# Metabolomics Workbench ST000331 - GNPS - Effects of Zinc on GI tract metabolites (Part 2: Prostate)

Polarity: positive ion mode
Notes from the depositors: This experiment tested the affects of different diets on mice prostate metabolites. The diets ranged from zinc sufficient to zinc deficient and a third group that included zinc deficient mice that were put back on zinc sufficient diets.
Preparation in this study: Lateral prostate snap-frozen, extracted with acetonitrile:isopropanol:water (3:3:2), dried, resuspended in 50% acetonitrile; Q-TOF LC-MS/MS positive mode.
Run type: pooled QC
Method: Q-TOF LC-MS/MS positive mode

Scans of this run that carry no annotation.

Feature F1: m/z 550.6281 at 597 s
strong (>30%): 550.6244
medium (5-30%): 195.8272 285.9065 437.0571
weak (<5%): 53.9590 69.0441 100.0997 112.1428 115.1001 150.1715 195.7950 237.1433 360.9663 371.1009 376.3067 391.0145 472.8644 522.9216

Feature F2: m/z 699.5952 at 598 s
strong (>30%): 304.8047
medium (5-30%): 51.8943 57.0717 71.0847 73.9586 85.0998 134.0844 137.0742 215.9415 299.2066 304.9233 304.9513 305.0007 305.0804 531.2883 563.7174 635.6746 685.6486

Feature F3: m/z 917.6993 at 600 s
strong (>30%): 917.6932
medium (5-30%): 461.4176 787.1733
weak (<5%): 63.9213 113.0152 210.1827 243.2393 252.2099 269.2465 272.9255 287.2679 305.9485 326.7836 422.9901 667.0932 669.5084 679.8985 700.0258

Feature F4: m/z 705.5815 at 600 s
strong (>30%): 671.9031 705.5880
medium (5-30%): 69.0632 130.9865 147.0066 177.0406 227.2073 247.8593 310.2337 319.9260 386.4023 391.8517 443.1913 463.5070 592.0775 613.3286 662.9161 672.0427

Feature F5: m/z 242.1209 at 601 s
strong (>30%): 106.0639
medium (5-30%): 51.0222 51.0360 77.0402 78.9846 93.0572 93.1212 94.0669 106.1245 106.8595 164.8781 197.1814 202.0085
weak (<5%): 69.0346 70.9811 108.0980 119.0713 160.1773

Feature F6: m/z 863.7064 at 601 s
strong (>30%): 863.7052
medium (5-30%): 46.0056 99.9697 291.2750 395.7280 499.1637 677.1595 731.3879 731.4705 737.0845 743.0336 756.5809 773.4214 783.9199 835.0350 836.3965 836.4962 857.5427

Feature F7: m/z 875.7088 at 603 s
strong (>30%): 875.7004
medium (5-30%): 215.2321 243.2414 328.7491 377.2410 388.3582 453.6888 464.6687 500.8744 520.7216 545.4950 549.4952 608.1920 638.8826 729.2926 753.1913 757.0592 828.8389

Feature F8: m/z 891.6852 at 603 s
strong (>30%): 891.6807
medium (5-30%): 66.0456 76.9530 86.1088 118.9966 124.0368 292.0132 310.0569 316.6558 400.8641 484.3372 509.5356 539.7280 563.5598 576.5269 594.2881 594.5119 831.0401

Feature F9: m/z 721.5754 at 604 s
strong (>30%): 59.0598 397.2683 721.5743
medium (5-30%): 185.1998 262.0561 304.2878 330.9922 377.2224 397.4525 398.3020 429.9526 478.9289 492.9477 510.1323 609.9329 651.8406 689.9099 717.0650

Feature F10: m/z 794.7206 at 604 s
strong (>30%): 495.4408 521.4551 523.4714 549.4905 577.5046
medium (5-30%): 57.0361 57.0673 75.0684 109.1013 111.1113 137.1243 211.1969 221.2222 522.1688 522.4574 524.4874 549.6082 550.4808

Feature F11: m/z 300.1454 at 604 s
strong (>30%): 93.0562 106.0619
medium (5-30%): 45.0356 79.0549 93.0799 104.0453 107.0611 108.9713 162.0693 191.1335 264.1256 282.1386 292.8238
weak (<5%): 93.1313 106.1137 155.9921 208.0516 243.9856

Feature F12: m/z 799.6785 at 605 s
strong (>30%): 799.6749
medium (5-30%): 543.4394
weak (<5%): 60.9215 83.0886 114.8969 145.0422 215.0636 241.8298 261.2881 446.1104 447.9822 455.1011 464.4751 534.8278 534.8588 571.4838 617.0753 656.5765

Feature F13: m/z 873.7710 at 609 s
strong (>30%): 45.0462 573.4849 574.4876 575.5018 576.5075 601.5184 602.5186
medium (5-30%): 71.0849 83.0862 109.1005 125.1292 215.1241 237.2161 247.2334 339.3118 576.5793 856.7208 873.7742

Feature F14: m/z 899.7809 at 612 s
strong (>30%): 45.0454 602.5197
medium (5-30%): 46.0551 68.0537 69.0465 599.5059 600.5143 601.5223 604.5443 882.7506
weak (<5%): 133.1141 147.1095 217.8538 338.2751 603.5286 669.3323 883.7720 899.7805

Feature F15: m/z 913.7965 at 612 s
strong (>30%): 59.0611
medium (5-30%): 60.0800
weak (<5%): 276.3427 586.9032 867.7342

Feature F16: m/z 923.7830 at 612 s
strong (>30%): 69.0454
medium (5-30%): 40.9767 69.0802 166.1829 216.9291 231.0106 259.8009 264.9465 269.2273 287.2368 287.3058 353.7367 575.4832 626.5714 735.1125 815.9903 902.1646 922.1672

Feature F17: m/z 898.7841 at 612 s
strong (>30%): 599.5016 601.5176
medium (5-30%): 45.0444 69.0507 261.2186 263.2331 265.2694 602.5157 602.5657 863.7305 881.7513 898.7737
weak (<5%): 123.1129 339.2839 527.4576 600.4925 601.7075 602.3101

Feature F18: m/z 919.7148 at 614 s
strong (>30%): 919.7089
medium (5-30%): 587.9482 851.6859
weak (<5%): 167.9537 195.1723 213.9780 217.9879 222.9004 265.9469 301.0299 301.9076 559.0622 584.5817 655.3401 690.4236 703.1144 839.0908 910.4052

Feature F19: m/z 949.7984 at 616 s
strong (>30%): 69.0439
medium (5-30%): 184.2030 186.8962 231.1030 249.0088 322.6553 332.7628 363.2775 398.9055 571.7490 601.5166 602.5131 602.5687 613.8362 655.5968 674.2040 824.5154 916.1255

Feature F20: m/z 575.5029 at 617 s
strong (>30%): 57.0690 67.0543 75.0089 81.0708 83.0834 95.0870 109.0985 161.0547 575.5035
medium (5-30%): 57.0841 67.0852 71.0863 123.1184 149.1354 194.0873 398.6818 533.2235 545.0931

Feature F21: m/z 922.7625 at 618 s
strong (>30%): 40.9595 95.0804 131.0871 163.1473 253.8727 293.2187 575.5038 577.5237 623.6133 677.9534 870.8962
medium (5-30%): 62.0336 179.0416 201.1432 453.8193 708.3964 789.9651 819.0629

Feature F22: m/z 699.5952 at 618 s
strong (>30%): 45.0411 57.0706 85.1030 97.0956 104.9985 116.9251 429.3072
medium (5-30%): 73.0293 83.0902 111.1217 195.0641 232.9374 240.7661 505.1761 530.4011 556.9048 562.5032 699.6055

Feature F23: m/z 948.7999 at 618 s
strong (>30%): 69.0419 119.0876 228.0589 287.2280 560.2073 603.5139 627.5567 948.8091
medium (5-30%): 125.1264 209.1308 269.2258 579.3860 601.5162 651.5366 690.0319 751.8816 855.9987 880.7056

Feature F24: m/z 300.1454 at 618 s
strong (>30%): 106.0630
medium (5-30%): 45.0316 47.9223 66.0509 77.0401 93.0578 106.0906 166.0200 180.1878 198.9361 252.0930 254.1034 269.2731 276.7633 300.1410

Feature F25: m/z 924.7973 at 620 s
strong (>30%): 45.0450 69.0424 97.1029 145.1002 211.1524 503.3841 599.4814 600.5100 627.5341
medium (5-30%): 216.0462 311.2276 487.3770 541.4243 601.5131 624.5112 625.5305 626.5408 699.3282

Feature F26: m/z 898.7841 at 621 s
strong (>30%): 599.4983 601.5172
medium (5-30%): 71.0480 81.0678 83.0818 93.0682 145.1012 203.1358 235.2370 247.2448 602.5333 603.5329 881.7857 886.0262 898.7822
weak (<5%): 317.2485 573.4949 600.4955

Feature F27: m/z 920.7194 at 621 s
strong (>30%): 920.7228
medium (5-30%): 420.9021 800.1658
weak (<5%): 85.0998 106.0888 139.9543 195.8272 215.0637 241.1596 253.7541 254.7991 263.2160 403.0529 403.3984 556.3477 605.5743 713.7537 836.2164

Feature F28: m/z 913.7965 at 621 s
strong (>30%): 59.0628
medium (5-30%): 97.1164 110.0538 256.0545 285.0127 306.2252 322.1858 331.2762 396.4033 414.4339 470.0836 484.4000 517.1894 561.1404 679.8848 712.3569 715.1234 794.3605

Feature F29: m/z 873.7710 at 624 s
strong (>30%): 81.0680 261.2245 523.4526 574.4942 575.5069 576.4922 578.5171 599.4990 600.4927 601.5181 856.7739 873.7584
medium (5-30%): 99.0964 163.1498 244.2421 280.2346 339.2892 575.8408

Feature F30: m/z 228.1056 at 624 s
strong (>30%): 106.0659
medium (5-30%): 65.0372 65.0668 67.0426 78.0347 93.0568 96.0430 106.1126 106.1363 168.0606 186.0886
weak (<5%): 67.0915 77.0368 77.9179 119.0844 174.1708 176.1556

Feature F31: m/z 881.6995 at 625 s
strong (>30%): 881.7088
medium (5-30%): 69.0265 110.1080 137.0469 177.1627 208.9082 248.1089 273.8842 348.0371 432.8167 438.2474 442.4655 539.9287 557.8563 563.2395 673.2203 684.6403 696.6103

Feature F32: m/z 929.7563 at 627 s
strong (>30%): 929.7454
medium (5-30%): 60.0789 122.0556 129.0497 197.8499 253.2118 798.2411
weak (<5%): 143.0221 143.8201 212.1096 341.3448 485.7035 582.9299 597.9073 690.6496 793.9072 903.2516 905.5990

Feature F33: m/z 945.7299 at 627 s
strong (>30%): 945.7203
medium (5-30%): 51.0154 140.1598 203.8168 277.7005 297.2954 335.7852 534.8414 548.8026 548.8489 557.1122 702.8422 824.4624 833.9570
weak (<5%): 446.6808 492.2323 764.9309 847.5980

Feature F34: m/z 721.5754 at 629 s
strong (>30%): 59.0605 721.5682
medium (5-30%): 248.8548 269.2371 353.2501 382.0777 396.2583 397.2759 398.1777 500.4099 562.9921 585.1655 597.9167 619.8614
weak (<5%): 163.8895 201.1605 210.8738 372.4300

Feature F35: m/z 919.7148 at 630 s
strong (>30%): 919.7128
medium (5-30%): 295.1057 542.2141 672.2965 793.5215
weak (<5%): 173.1113 231.2372 234.2683 237.0110 321.3243 336.9987 356.3001 445.8080 616.4203 731.6555 740.4589 835.3359 906.8514

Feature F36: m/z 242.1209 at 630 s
strong (>30%): 93.0570 106.0670
medium (5-30%): 53.0382 83.0523 106.1106 106.1424 129.0250 148.0163 222.0357
weak (<5%): 77.0409 78.9861 91.0174 91.0354 135.0585 147.9010 148.1138 209.8984 214.8692

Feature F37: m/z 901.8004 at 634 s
strong (>30%): 601.5119 602.5218 604.5378
medium (5-30%): 45.0456 603.5252 884.7909 901.7970
weak (<5%): 97.0954 109.1000 263.2448 339.2935 464.4072 602.7496 603.6700 603.7489 604.7985 605.3211 885.7686

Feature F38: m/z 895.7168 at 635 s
strong (>30%): 895.7119
medium (5-30%): 61.0836 533.8472 621.4331 827.7130
weak (<5%): 137.1284 341.7060 397.6853 398.1893 461.8375 513.1341 613.5034 726.3491 753.9470 797.9764 828.7251 834.0573 847.8327

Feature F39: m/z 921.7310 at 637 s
strong (>30%): 921.7296
medium (5-30%): 853.7303
weak (<5%): 98.8850 182.8272 227.9233 343.1626 371.9740 392.2755 558.2907 670.9163 691.9495 693.2653 714.2942 745.3597 786.6960 854.7568 902.7023 917.2032

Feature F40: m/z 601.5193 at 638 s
strong (>30%): 57.0673 81.0697 95.0860 601.5210
medium (5-30%): 69.0684 81.0998 95.1198 99.0798 109.1050 111.0792 111.0954 121.1037 123.1192 135.1139 149.1259 186.8963 265.2570 561.1236

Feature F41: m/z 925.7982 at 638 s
strong (>30%): 69.0446
medium (5-30%): 44.0477 69.0758 95.0841 145.0540 174.1312 179.0729 229.7711 285.2202 474.5403 576.5179 577.5027 578.5271 626.5176 629.5307 688.8560 711.3419 909.8162

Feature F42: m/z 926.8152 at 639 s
strong (>30%): 45.0436 69.0438 627.5375 629.5516 926.8044
medium (5-30%): 44.0527 55.0547 95.0801 121.0994 165.9337 231.2145 291.2670 313.2781 578.5287 599.5073 601.5143 630.5533 909.7842

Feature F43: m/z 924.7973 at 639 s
strong (>30%): 42.0505 577.5172 625.5308
medium (5-30%): 69.0419 81.0697 143.0910 209.1941 209.2177 226.9498 295.2359 575.5310 586.7538 589.5101 592.2709 627.5239 651.5454 651.6047 890.0626

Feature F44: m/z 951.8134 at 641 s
strong (>30%): 69.0465 423.3312 654.5405
medium (5-30%): 91.0529 93.0758 145.0955 271.2510 293.0013 423.4389 459.3827 534.3394 557.2173 604.5662 627.5051 658.5463 665.4929 813.7299 877.7477

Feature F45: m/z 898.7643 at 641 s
strong (>30%): 314.2386 551.4954 599.4875 601.5309 603.5257 625.4948
medium (5-30%): 101.9356 186.8335 245.2175 292.1224 319.1150 421.0114 547.0681 551.6137 577.5230 602.5213 625.5530 881.7614

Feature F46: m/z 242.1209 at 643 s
strong (>30%): 92.0430 93.0626 106.0628
medium (5-30%): 73.0933 79.0684 82.8881 106.1005 168.0480 209.0603 210.9646 221.7623 230.0169 236.2161

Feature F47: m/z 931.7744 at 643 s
strong (>30%): 931.7774
medium (5-30%): 143.0638 213.1222 255.1383 261.7074 299.3096 299.8367 344.1110 531.3687 536.4388 562.7914 578.5855 607.2996 649.4945 660.0376 662.2678 713.1297 779.9570

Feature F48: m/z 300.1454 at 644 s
strong (>30%): 93.0559 106.0637 300.1430
medium (5-30%): 79.0581 103.0349 107.1327 127.0459 167.0957 167.9450 209.0998 233.9701 272.9738 282.1301

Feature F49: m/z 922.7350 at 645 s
strong (>30%): 922.7339
medium (5-30%): 525.9482
weak (<5%): 177.1156 216.0678 219.2475 229.2761 278.1034 307.2316 333.1179 422.0574 441.0172 529.8859 668.1336 710.6562 758.8918 777.1185 880.1833 920.4554

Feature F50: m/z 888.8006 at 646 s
strong (>30%): 577.5220 589.5139 591.5405 601.5264 603.5320
medium (5-30%): 83.0813 141.1358 337.2800 453.8596 584.3466 592.5657 601.5898 603.5706 615.5079 615.5651 629.5480 748.1373 775.7833

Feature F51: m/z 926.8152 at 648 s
strong (>30%): 45.0436 358.0771 577.5177 627.5435 629.5501 653.5422
medium (5-30%): 105.0689 137.1277 137.1488 315.2708 317.7960 339.2808 549.4604 603.5355 631.5486 653.6043 909.7736 910.7844

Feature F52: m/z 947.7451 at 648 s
strong (>30%): 947.7387
medium (5-30%): 58.0593 59.0598 74.9797 98.0355 143.9851 190.0108 332.7189 410.3156 490.5264 491.1757 526.2155 716.3691 756.5822 829.6514 878.9738 923.8633 938.4618

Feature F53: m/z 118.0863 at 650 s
strong (>30%): 58.0638
medium (5-30%): 42.0339 45.0133 84.8820

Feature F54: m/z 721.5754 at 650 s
strong (>30%): 397.2694 721.5854
medium (5-30%): 59.0620 59.0806 131.0884 169.8314 192.9123 285.9648 396.7806 397.3573 398.2955 413.3934 463.0730 498.7539 510.7039 586.9595
weak (<5%): 430.4061 481.1700

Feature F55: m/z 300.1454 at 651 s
strong (>30%): 93.0541 106.0640 118.9958 180.0186 300.1412
medium (5-30%): 59.0573 66.9691 93.0926 106.1002 109.9729 134.0046 134.9371 152.0010 161.0690 186.0488 218.0978 268.0886 280.3382

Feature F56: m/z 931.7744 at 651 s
strong (>30%): 931.7731
medium (5-30%): 90.9734 158.0877 242.0334 278.2917 299.9755 366.4218 458.9684 476.1678 498.8436 514.7394 625.5537 799.5852 837.3392 855.4376 885.7313 885.8217 914.8287

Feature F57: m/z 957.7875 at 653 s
strong (>30%): 957.7806
medium (5-30%): 49.0546 228.1302 325.3425 330.0526 356.9941 379.6883 438.1031 442.1010 542.2283 553.2364 572.7266 582.5977 585.8435 651.5054 780.4372 787.3832 942.5483

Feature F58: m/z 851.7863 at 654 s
strong (>30%): 551.4975 552.5056 577.5186 578.5233
medium (5-30%): 57.0690 79.0498 579.5283 580.5298
weak (<5%): 45.0488 58.0725 67.0517 551.6349 553.4961 577.7220 578.8052 579.3087 579.5903 606.5757

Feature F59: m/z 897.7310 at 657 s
strong (>30%): 897.7319
medium (5-30%): 173.9065 640.5104
weak (<5%): 185.8869 250.1440 294.2649 309.1194 332.2812 347.9355 365.2026 482.5698 572.3549 576.9274 597.9778 601.5400 603.0873 635.0130 829.7034

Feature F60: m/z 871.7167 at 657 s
strong (>30%): 871.7068
medium (5-30%): 507.5935 764.9758
weak (<5%): 115.1310 174.1480 201.8771 207.9463 213.0470 305.7629 316.7690 483.3739 532.9455 560.5443 622.1095 670.6746 762.3668 797.2473 801.6486

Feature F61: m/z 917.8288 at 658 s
strong (>30%): 59.0614
medium (5-30%): 60.0795 268.9844 376.0385 807.9753
weak (<5%): 60.0599 200.1680 287.0482 424.2676 433.3194 502.8170 523.2946 533.9924 625.3804 629.3230 748.9557 843.0203 850.2442

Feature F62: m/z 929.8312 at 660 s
strong (>30%): 45.0451 601.5163 602.5167 629.5571 630.5471 631.5585 632.5704
medium (5-30%): 69.0438 81.0685 85.1050 111.0931 263.2279 263.2769 548.6544 604.5433 659.1689 853.7972 912.8102

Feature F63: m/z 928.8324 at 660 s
strong (>30%): 601.5151 629.5468 631.5665
medium (5-30%): 69.0499 151.1124 263.2375 319.2570 447.3470 513.9547 588.8146 603.5243 626.5250 630.5519 632.5425 635.1352 807.9973 911.8146 928.8188

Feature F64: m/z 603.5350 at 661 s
strong (>30%): 111.1135 603.5339
medium (5-30%): 55.0568 67.0573 83.0866 95.0844 109.0968 135.1141 163.1530 165.0527 170.1561 179.1790 265.2141 265.2486 409.7458 460.3598 512.5618 518.0513

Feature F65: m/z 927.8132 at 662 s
strong (>30%): 69.0444 601.5105 629.5453 631.5532
medium (5-30%): 121.0516 152.0789 281.9669 295.2437 317.2841 364.6561 367.3140 531.4457 579.5328 580.5417 599.4987 601.5819 627.4973 654.5617

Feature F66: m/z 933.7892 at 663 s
strong (>30%): 933.7817
medium (5-30%): 46.9929 53.9591 101.0957 204.1120 220.9584 237.2403 315.1862 354.2548 362.2227 372.9937 429.9538 631.5387 636.6640 701.0880 775.6126 889.2884 931.2324

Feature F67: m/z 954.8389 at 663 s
strong (>30%): 69.0438 111.9047 599.5013 606.5669 657.5685 937.8137
medium (5-30%): 69.0863 201.1676 240.7249 255.1749 317.2805 507.9941 602.5085 629.5595 630.5815 653.5288 772.4700 795.6871

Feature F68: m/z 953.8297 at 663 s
strong (>30%): 69.0447
medium (5-30%): 118.0948 121.0483 127.8884 166.0412 196.9348 230.2001 266.2631 295.2394 313.2571 599.4835 605.5668 606.5554 629.5239 657.6026 812.9413 883.7471 947.7050

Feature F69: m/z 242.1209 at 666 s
strong (>30%): 93.0576 106.0649 108.0833 166.0240
medium (5-30%): 56.0765 62.9915 65.0338 66.0421 84.0899 87.0603 106.1074 119.9825 163.0144 182.0511

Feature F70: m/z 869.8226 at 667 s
strong (>30%): 582.5461
medium (5-30%): 582.6649 584.5746
weak (<5%): 581.8212 582.4583 582.8131 583.5552 584.1235 584.7219 585.5860 587.5035 602.6072

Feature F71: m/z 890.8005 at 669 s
strong (>30%): 577.4949 591.5325 603.5401 617.5420
medium (5-30%): 79.0513 81.0711 95.0918 268.8615 575.5103 577.6472 589.5131 592.5503 593.5482 606.4793 666.4707 717.3531 747.7776 849.9691

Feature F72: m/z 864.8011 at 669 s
strong (>30%): 565.5123 577.5157 591.5318
medium (5-30%): 137.1340 262.9216 265.2624 328.3434 388.7261 398.8900 418.3003 563.5129 592.7775 592.8208 593.2670 605.5311 627.9369 781.1427 803.2643

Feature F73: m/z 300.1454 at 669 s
strong (>30%): 106.0663
medium (5-30%): 41.0688 45.0322 93.0598 93.0878 100.0939 109.9033 111.1201 111.1408 140.0427 142.8986 148.8441 168.0290 168.0636 208.0760 275.2712
weak (<5%): 284.7600

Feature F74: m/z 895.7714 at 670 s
strong (>30%): 895.7664
medium (5-30%): 50.0089 416.4942 457.0507 463.9135 520.9680 591.2957 592.8331 613.5230 639.5080 657.2791 691.4963 706.7133 726.8681 804.0909 807.8567 822.2219 851.3160
